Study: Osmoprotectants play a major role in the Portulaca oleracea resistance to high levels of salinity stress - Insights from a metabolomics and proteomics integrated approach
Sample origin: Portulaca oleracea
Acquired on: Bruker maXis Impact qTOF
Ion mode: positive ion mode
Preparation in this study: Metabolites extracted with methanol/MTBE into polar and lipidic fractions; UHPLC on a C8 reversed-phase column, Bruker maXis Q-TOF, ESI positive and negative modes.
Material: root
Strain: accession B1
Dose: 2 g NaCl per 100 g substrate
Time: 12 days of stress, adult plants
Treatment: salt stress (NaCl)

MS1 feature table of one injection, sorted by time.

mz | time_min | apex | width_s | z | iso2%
778.234 | 12.45 | 7.7e2 | 3 | - | -
954.685 | 12.45 | 8.4e2 | 19 | - | -
983.701 | 12.45 | 7.8e2 | 8 | - | -
452.395 | 12.46 | 9.7e2 | 3 | - | -
797.581 | 12.46 | 8.2e2 | 6 | - | -
758.223 | 12.47 | 9.8e2 | 7 | - | -
739.872 | 12.47 | 8.1e2 | 8 | - | -
722.516 | 12.47 | 8.0e2 | 9 | - | -
780.557 | 12.48 | 9.2e2 | 11 | - | -
810.081 | 12.49 | 8.0e2 | 6 | - | -
925.663 | 12.49 | 7.8e2 | 4 | - | -
654.333 | 12.50 | 9.2e2 | 13 | - | -
308.194 | 12.50 | 7.7e2 | 7 | - | -
894.316 | 12.50 | 8.3e2 | 4 | - | -
681.494 | 12.52 | 8.2e2 | 9 | - | -
839.101 | 12.52 | 7.8e2 | 27 | - | -
315.157 | 12.53 | 7.7e2 | 9 | - | -
468.390 | 12.53 | 7.6e2 | 6 | - | -
431.243 | 12.54 | 1.0e3 | 7 | - | -
368.882 | 12.54 | 9.9e2 | 8 | - | -
720.191 | 12.55 | 8.0e2 | 6 | - | -
911.654 | 12.55 | 1.3e3 | 17 | 1 | 81
867.620 | 12.55 | 9.2e2 | 36 | - | -
353.266 | 12.55 | 7.5e2 | 3 | - | -
778.234 | 12.56 | 1.0e3 | 10 | 3 | -
758.552 | 12.56 | 7.4e2 | 10 | - | -
881.664 | 12.57 | 1.0e3 | 14 | - | -
681.161 | 12.57 | 8.0e2 | 3 | - | -
855.622 | 12.57 | 7.8e2 | 15 | - | -
890.724 | 12.58 | 1.5e3 | 15 | 1 | -
406.329 | 12.58 | 8.4e2 | 7 | - | -
896.644 | 12.59 | 8.9e2 | 11 | - | -
739.537 | 12.59 | 7.3e2 | 6 | - | -
324.152 | 12.59 | 1.0e3 | 24 | - | -
797.582 | 12.59 | 8.4e2 | 5 | - | -
955.183 | 12.59 | 8.3e2 | 15 | - | -
550.629 | 12.60 | 8.0e2 | 11 | - | -
703.621 | 12.62 | 8.0e2 | 8 | - | -
777.898 | 12.63 | 9.6e2 | 8 | - | -
865.691 | 12.63 | 9.5e2 | 15 | - | -
359.317 | 12.63 | 8.4e2 | 4 | - | -
874.967 | 12.63 | 8.3e2 | 16 | - | -
835.941 | 12.63 | 7.6e2 | 7 | 3 | -
719.595 | 12.64 | 1.0e3 | 8 | - | -
453.784 | 12.64 | 9.6e2 | 5 | - | -
700.844 | 12.64 | 9.5e2 | 19 | - | -
686.592 | 12.64 | 8.1e2 | 3 | - | -
797.245 | 12.64 | 7.6e2 | 8 | - | -
583.465 | 12.64 | 9.2e2 | 8 | - | -
363.312 | 12.64 | 7.8e2 | 2 | - | -
887.688 | 12.65 | 1.1e3 | 13 | - | -
751.535 | 12.65 | 7.8e2 | 3 | - | -
1521.972 | 12.65 | 7.3e2 | 6 | - | -
486.307 | 12.69 | 9.0e2 | 31 | - | -
353.267 | 12.69 | 8.3e2 | 13 | - | -
809.579 | 12.71 | 1.1e3 | 19 | - | -
430.914 | 12.71 | 1.1e3 | 39 | - | -
816.926 | 12.71 | 1.0e3 | 15 | - | -
308.194 | 12.71 | 9.9e2 | 16 | - | -
461.363 | 12.71 | 7.8e2 | 17 | - | -
327.009 | 12.72 | 1.2e3 | 61 | - | -
523.866 | 12.72 | 1.1e3 | 7 | - | -
424.897 | 12.72 | 1.0e3 | 22 | - | -
698.666 | 12.72 | 8.6e2 | 3 | - | -
780.558 | 12.73 | 7.7e2 | 6 | - | -
297.242 | 12.74 | 7.8e2 | 3 | - | -
777.897 | 12.74 | 9.8e2 | 4 | - | -
883.737 | 12.75 | 1.2e3 | 15 | - | -
1013.228 | 12.75 | 7.4e2 | 9 | - | -
719.857 | 12.77 | 9.9e2 | 17 | 3 | -
324.153 | 12.77 | 8.3e2 | 4 | - | -
954.686 | 12.77 | 8.2e2 | 4 | - | -
901.650 | 12.78 | 7.5e2 | 3 | - | -
473.828 | 12.79 | 9.6e2 | 4 | - | -
751.537 | 12.79 | 9.5e2 | 13 | - | -
758.888 | 12.79 | 9.4e2 | 5 | - | -
371.229 | 12.79 | 7.4e2 | 3 | - | -
925.662 | 12.80 | 7.7e2 | 4 | - | -
306.894 | 12.81 | 1.0e3 | 45 | - | -
430.910 | 12.82 | 7.6e2 | 6 | - | -
838.600 | 12.83 | 9.4e2 | 24 | - | -
661.817 | 12.84 | 7.8e2 | 4 | 3 | -
654.332 | 12.84 | 7.8e2 | 4 | - | -
433.333 | 12.84 | 8.0e2 | 11 | - | -
719.857 | 12.86 | 9.5e2 | 6 | - | -
739.203 | 12.86 | 9.4e2 | 5 | 3 | -
722.516 | 12.86 | 9.2e2 | 12 | - | -
361.028 | 12.86 | 8.0e2 | 4 | - | -
468.392 | 12.86 | 7.5e2 | 4 | - | -
781.059 | 12.87 | 9.2e2 | 12 | - | -
693.495 | 12.87 | 8.3e2 | 6 | - | -
855.622 | 12.87 | 7.5e2 | 9 | - | -
700.843 | 12.89 | 8.6e2 | 9 | - | -
297.242 | 12.89 | 7.7e2 | 4 | - | -
300.896 | 12.90 | 1.2e3 | 93 | - | -
984.206 | 12.91 | 1.1e3 | 24 | - | -
954.683 | 12.92 | 9.0e2 | 13 | 2 | -
1013.227 | 12.93 | 9.3e2 | 8 | - | -
752.038 | 12.93 | 8.6e2 | 10 | - | -
550.629 | 12.93 | 8.0e2 | 14 | - | -
